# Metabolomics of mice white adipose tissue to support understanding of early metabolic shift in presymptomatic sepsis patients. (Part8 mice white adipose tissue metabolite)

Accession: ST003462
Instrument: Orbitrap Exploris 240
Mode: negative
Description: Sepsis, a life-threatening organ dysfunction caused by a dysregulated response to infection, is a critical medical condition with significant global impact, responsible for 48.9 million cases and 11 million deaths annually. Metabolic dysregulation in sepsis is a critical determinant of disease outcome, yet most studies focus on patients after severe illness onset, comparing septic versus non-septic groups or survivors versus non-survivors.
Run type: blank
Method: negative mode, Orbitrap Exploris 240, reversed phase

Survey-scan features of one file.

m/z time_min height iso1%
370.067 5.51 3.0e4 -
185.947 5.52 1.2e5 -
460.214 5.52 1.1e5 -
718.230 5.52 1.1e5 -
630.275 5.52 1.1e5 -
262.018 5.52 1.1e5 -
415.215 5.52 1.0e5 -
288.091 5.52 1.0e5 -
458.153 5.52 1.0e5 -
143.952 5.52 9.7e4 -
453.184 5.52 9.5e4 -
301.989 5.52 9.4e4 -
175.942 5.52 8.7e4 -
316.057 5.52 8.3e4 -
346.007 5.52 7.6e4 -
306.028 5.52 7.6e4 -
186.934 5.52 6.7e4 -
344.006 5.52 6.5e4 -
343.007 5.52 6.1e4 -
295.999 5.52 5.7e4 -
581.150 5.52 5.4e4 -
287.088 5.52 5.1e4 -
392.147 5.52 5.0e4 -
142.944 5.52 4.5e4 -
191.020 5.52 4.5e4 -
448.010 5.52 4.3e4 -
199.007 5.52 4.2e4 -
264.015 5.52 4.2e4 -
465.954 5.52 4.1e4 -
659.094 5.52 3.9e4 -
327.010 5.52 3.7e4 -
260.096 5.52 3.5e4 -
529.207 5.52 2.9e4 -
203.074 5.52 2.5e4 -
433.133 5.54 1.1e5 -
265.023 5.54 7.5e4 -
272.047 5.54 7.4e4 -
322.998 5.54 7.3e4 -
241.083 5.54 7.0e4 -
290.057 5.54 6.1e4 -
